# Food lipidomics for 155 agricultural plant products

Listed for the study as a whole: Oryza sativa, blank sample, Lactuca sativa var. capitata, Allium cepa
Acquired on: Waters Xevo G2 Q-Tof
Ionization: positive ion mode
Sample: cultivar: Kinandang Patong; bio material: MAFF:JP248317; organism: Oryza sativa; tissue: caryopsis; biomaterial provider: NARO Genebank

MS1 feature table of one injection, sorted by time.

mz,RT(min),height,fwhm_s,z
211.1332,12.94,1.8e3,7,-
223.0957,12.94,6.1e2,1,-
156.0772,12.94,7.5e2,9,-
251.1251,12.94,6.6e2,2,-
209.1155,12.94,6.3e2,1,-
213.1512,12.95,7.0e2,4,-
195.1210,12.96,8.4e2,3,-
283.1549,12.96,6.2e2,3,-
225.1143,12.96,9.2e2,2,-
244.1484,12.96,7.9e2,1,-
318.1898,12.96,7.1e2,2,-
205.0841,12.96,6.9e2,2,-
213.1464,12.97,1.2e3,2,-
271.1623,12.97,7.1e2,2,-
187.1010,12.97,9.9e2,2,-
101.0591,12.97,6.6e2,7,-
209.1178,12.97,6.1e2,4,-
197.1164,12.98,7.8e2,2,-
167.1110,12.98,6.6e2,4,-
156.0819,12.98,6.6e2,2,-
171.1005,12.98,7.9e2,7,-
137.0953,12.98,7.5e2,2,-
253.1791,12.98,6.0e2,3,-
251.1846,12.98,9.6e2,3,-
151.0971,12.98,7.5e2,4,-
288.1860,12.99,7.3e2,2,-
262.1635,12.99,6.3e2,3,-
228.1959,12.99,1.3e3,9,-
197.1525,12.99,6.6e2,2,-
223.1340,13.00,6.9e2,4,-
179.1045,13.01,6.7e2,3,-
209.1214,13.01,8.3e2,2,-
185.1149,13.01,7.4e2,3,-
199.1671,13.01,7.3e2,2,-
123.0807,13.01,1.3e3,7,-
188.9601,13.01,1.1e3,2,-
251.1895,13.01,8.6e2,3,-
246.1731,13.01,7.7e2,4,-
193.1455,13.01,7.5e2,3,-
304.1746,13.02,7.5e2,3,-
213.1499,13.02,6.2e2,2,-
127.0733,13.02,6.0e2,1,-
269.1358,13.02,9.2e2,2,-
197.1179,13.02,8.7e2,4,-
167.1106,13.02,8.6e2,1,-
211.0969,13.03,8.2e2,14,-
213.1440,13.03,6.0e2,2,-
213.1128,13.03,1.1e3,5,-
149.0271,13.04,9.8e2,2,-
262.1667,13.04,6.6e2,2,-
201.1120,13.04,9.0e2,3,-
244.1568,13.04,8.8e2,4,-
139.0523,13.04,8.6e2,3,-
223.1276,13.04,7.4e2,2,-
199.1327,13.04,7.0e2,4,-
219.0872,13.04,6.0e2,1,-
115.0752,13.05,7.0e2,5,-
272.1546,13.05,6.3e2,2,-
157.0867,13.05,9.2e2,7,-
130.1592,13.05,7.4e2,3,-
155.1046,13.06,1.2e3,2,-
200.0629,13.06,1.1e3,1,-
279.1607,13.06,6.2e2,2,-
185.0831,13.06,6.0e2,4,-
209.1196,13.06,8.8e2,5,-
269.1765,13.06,6.1e2,3,-
179.1082,13.07,1.0e3,1,-
267.1589,13.07,6.7e2,2,-
213.1498,13.07,6.4e2,3,-
239.1277,13.07,6.1e2,2,-
199.0980,13.08,1.2e3,3,-
201.1144,13.08,9.1e2,3,-
251.1844,13.08,8.6e2,5,-
123.0854,13.08,7.4e2,3,-
187.0971,13.08,6.0e2,4,-
274.1638,13.08,8.3e2,2,-
129.1053,13.08,6.5e2,2,-
243.1229,13.08,6.6e2,2,-
164.9549,13.08,5.9e2,1,-
101.0619,13.09,1.1e3,2,-
134.1166,13.09,7.6e2,3,-
288.1811,13.09,7.0e2,7,-
213.1455,13.09,7.0e2,6,-
127.0764,13.09,7.0e2,2,-
225.1120,13.10,1.3e3,2,-
255.1265,13.10,8.9e2,3,-
267.1216,13.10,8.5e2,6,-
171.1040,13.11,7.8e2,11,-
269.1363,13.11,7.4e2,14,-
155.1078,13.11,1.1e3,7,-
201.1102,13.11,8.9e2,3,-
183.0995,13.12,1.8e3,3,-
288.1757,13.12,9.0e2,3,-
246.1729,13.12,7.5e2,3,-
255.1591,13.12,9.1e2,12,-
167.1075,13.13,9.6e2,13,-
193.1186,13.13,7.0e2,5,-
171.1477,13.14,1.2e3,9,-
228.1942,13.14,9.0e2,5,-
185.0795,13.14,7.5e2,1,-
391.2747,13.15,7.0e2,5,-
302.1935,13.15,6.7e2,4,-
139.0495,13.16,9.1e2,9,-
139.0763,13.17,8.9e2,3,-
153.0896,13.17,7.3e2,4,-
245.1427,13.17,7.2e2,6,-
121.1014,13.17,6.1e2,3,-
129.1034,13.18,7.8e2,10,-
255.1198,13.18,6.2e2,13,-
217.1106,13.19,1.0e3,3,-
201.1154,13.19,7.6e2,5,-
251.1826,13.19,9.1e2,3,-
199.0966,13.19,6.8e2,11,-
157.0880,13.20,1.2e3,6,-
103.9571,13.21,1.6e3,3,-
105.9544,13.21,8.5e2,13,-
181.1215,13.21,7.3e2,3,-
255.1243,13.21,6.5e2,4,-
223.1341,13.21,5.9e2,8,-
225.1128,13.22,1.2e3,19,-
253.1445,13.22,1.2e3,8,-
246.1744,13.23,9.2e2,5,-
260.1514,13.25,1.0e3,12,-
119.0890,13.25,9.3e2,15,-
237.1518,13.25,7.8e2,7,-
201.1111,13.26,1.3e3,9,-
228.1940,13.26,9.2e2,4,-
199.1003,13.26,6.8e2,4,-
271.1540,13.26,6.4e2,5,-
190.9576,13.27,1.2e3,11,-
246.1677,13.27,8.7e2,5,-
182.1901,13.27,6.2e2,5,-
103.9556,13.28,1.8e3,9,-
253.1404,13.28,8.0e2,3,-
225.1476,13.28,6.2e2,9,-
358.2196,13.28,6.1e2,2,-
267.1235,13.29,8.0e2,5,-
188.9568,13.30,1.3e3,5,-
253.1425,13.31,9.8e2,9,-
239.1521,13.31,8.1e2,3,-
185.1169,13.32,1.0e3,10,-
259.1179,13.33,9.2e2,2,-
139.0507,13.33,8.8e2,6,-
171.1023,13.33,8.2e2,13,-
111.0812,13.33,7.0e2,8,-
223.0985,13.34,6.1e2,4,-
229.1444,13.35,1.3e3,15,-
255.1600,13.35,1.1e3,5,-
288.1839,13.35,7.7e2,6,-
171.1494,13.36,9.0e2,10,-
269.1375,13.36,8.9e2,8,-
195.1357,13.36,8.6e2,3,-
309.1686,13.36,6.1e2,4,-
391.2831,13.36,5.9e2,6,-
239.1286,13.38,1.1e3,6,-
137.0948,13.38,5.9e2,4,-
262.1612,13.39,9.9e2,5,-
288.1780,13.39,9.7e2,4,-
153.0928,13.39,8.1e2,13,-
151.0942,13.39,6.6e2,3,-
241.1476,13.40,1.3e3,5,-
246.1665,13.40,1.1e3,3,-
167.1047,13.40,1.0e3,3,-
318.1950,13.40,7.7e2,4,-
187.0948,13.40,7.3e2,6,-
251.1851,13.40,6.8e2,5,-
255.1189,13.40,6.6e2,5,-
245.1355,13.40,6.0e2,5,-
244.1561,13.40,9.9e2,3,-
139.0539,13.40,8.9e2,2,-
267.1586,13.40,7.0e2,4,-
288.1741,13.41,1.2e3,3,-
271.1849,13.42,6.4e2,2,-
246.1711,13.43,1.0e3,1,-
255.1601,13.43,9.8e2,2,-
228.1936,13.43,7.3e2,3,-
211.0929,13.43,1.1e3,1,-
267.1536,13.43,6.7e2,2,-
195.1002,13.43,1.5e3,2,-
195.1221,13.43,7.9e2,3,-
195.1406,13.43,6.7e2,4,-
225.1083,13.44,7.5e2,5,-
185.1166,13.44,7.6e2,4,-
209.1175,13.44,7.3e2,2,-
255.1228,13.44,6.5e2,2,-
147.9321,13.45,1.9e3,27,-
274.1657,13.45,1.1e3,11,-
215.1255,13.45,6.5e2,2,-
228.1974,13.45,1.1e3,2,-
213.1130,13.46,1.6e3,7,-
167.1072,13.46,1.3e3,19,-
229.1419,13.46,1.2e3,1,-
209.1150,13.46,1.2e3,5,-
225.1157,13.46,1.1e3,2,-
245.1399,13.46,9.3e2,4,-
283.1461,13.46,8.6e2,2,-
179.1075,13.46,7.6e2,4,-
155.1069,13.47,1.2e3,18,-
274.1701,13.47,6.8e2,2,-
193.1239,13.47,6.5e2,10,-
